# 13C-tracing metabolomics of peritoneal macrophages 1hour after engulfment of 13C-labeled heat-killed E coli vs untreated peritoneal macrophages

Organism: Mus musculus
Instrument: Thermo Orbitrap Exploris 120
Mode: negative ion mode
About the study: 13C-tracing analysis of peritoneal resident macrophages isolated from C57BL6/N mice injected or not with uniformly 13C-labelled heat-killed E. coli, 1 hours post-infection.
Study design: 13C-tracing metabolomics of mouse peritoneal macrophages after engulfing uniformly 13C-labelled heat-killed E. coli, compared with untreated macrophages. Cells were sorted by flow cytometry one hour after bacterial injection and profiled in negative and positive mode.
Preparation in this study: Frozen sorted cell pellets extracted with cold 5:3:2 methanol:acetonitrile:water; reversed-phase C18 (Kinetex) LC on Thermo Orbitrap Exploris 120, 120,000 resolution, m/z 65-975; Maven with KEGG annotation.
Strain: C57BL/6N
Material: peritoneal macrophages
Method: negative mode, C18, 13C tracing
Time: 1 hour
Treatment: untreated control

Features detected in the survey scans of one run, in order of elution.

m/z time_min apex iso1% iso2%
115.051 1.27 1.0e5 - -
103.040 1.28 3.9e5 - -
101.024 1.28 2.3e5 - -
194.906 1.28 1.9e5 - -
86.025 1.28 1.1e5 - -
78.919 1.29 5.8e5 - -
96.970 1.29 4.1e5 - -
83.025 1.29 5.3e5 - -
98.025 1.29 1.7e5 - -
74.025 1.29 1.4e5 - -
97.041 1.29 1.1e5 - -
126.965 1.30 8.2e5 - -
157.123 1.30 1.6e5 - -
121.030 1.32 8.9e4 - -
89.024 1.33 2.2e5 - -
157.123 1.33 1.5e5 - -
78.919 1.33 5.7e5 - -
194.906 1.33 2.2e5 - -
235.979 1.33 9.5e4 - -
187.098 1.34 3.7e5 9 -
115.040 1.34 1.2e5 - -
97.041 1.34 9.7e4 - -
103.040 1.35 3.9e5 - -
157.123 1.37 1.7e5 - -
174.955 1.37 1.1e5 - -
145.051 1.37 1.1e5 - -
78.919 1.37 6.0e5 - -
80.917 1.37 6.0e5 - -
96.970 1.37 3.9e5 - -
126.965 1.37 8.4e5 - -
99.006 1.40 1.5e5 - -
126.965 1.40 8.1e5 - -
75.009 1.40 1.8e5 - -
103.040 1.41 3.9e5 - -
96.970 1.41 3.9e5 - -
126.965 1.43 8.3e5 - -
98.025 1.43 1.6e5 - -
126.905 1.44 1.5e5 - -
96.970 1.45 3.5e5 - -
87.009 1.45 1.0e5 - -
89.024 1.45 2.2e5 - -
134.895 1.45 1.8e5 - -
75.009 1.45 1.4e5 - -
145.051 1.45 1.1e5 11 -
78.919 1.46 6.0e5 - -
174.955 1.46 1.1e5 - -
96.960 1.47 1.1e5 - -
157.123 1.48 1.7e5 - -
94.981 1.48 1.0e5 - -
96.970 1.49 3.1e5 - -
78.919 1.51 5.9e5 - -
101.024 1.51 2.2e5 - -
115.040 1.51 1.3e5 - -
271.940 1.51 9.3e4 - -
194.906 1.51 2.5e5 - -
121.030 1.51 9.0e4 - -
103.040 1.52 3.4e5 - -
145.051 1.52 1.2e5 - -
89.024 1.53 2.0e5 - -
115.040 1.53 1.3e5 - -
96.970 1.54 2.5e5 - -
87.009 1.55 1.2e5 - -
80.917 1.57 6.2e5 - -
235.979 1.57 9.4e4 - -
98.025 1.58 1.6e5 - -
157.123 1.59 1.7e5 - -
194.049 1.59 8.3e4 - -
121.030 1.60 9.5e4 - -
127.001 1.62 3.9e5 - -
98.025 1.62 1.6e5 - -
121.030 1.63 9.2e4 - -
112.986 1.64 2.1e5 - -
99.006 1.64 1.4e5 - -
194.906 1.64 2.0e5 - -
115.040 1.65 1.4e5 - -
126.965 1.65 8.2e5 - -
201.026 1.65 4.0e5 - -
98.025 1.65 1.8e5 - -
126.905 1.65 1.2e5 - -
97.041 1.65 9.8e4 - -
103.040 1.66 8.9e5 - -
83.025 1.66 4.7e5 - -
213.077 1.67 6.2e5 9 -
245.103 1.67 7.9e5 11 -
203.092 1.67 2.7e5 12 -
199.007 1.67 1.8e5 - -
259.082 1.67 1.6e5 13 -
134.047 1.68 6.1e5 - -
271.083 1.68 1.1e5 - -
241.072 1.69 2.3e5 - -
109.041 1.69 9.1e4 - -
229.108 1.69 7.4e5 12 -
145.087 1.69 3.2e5 8 -
164.072 1.69 1.5e5 - -
186.114 1.69 1.4e5 - -
174.955 1.69 1.1e5 - -
157.087 1.69 3.5e5 9 -
247.119 1.69 3.1e5 - -
137.024 1.69 1.4e5 - -
239.093 1.70 1.9e5 - -
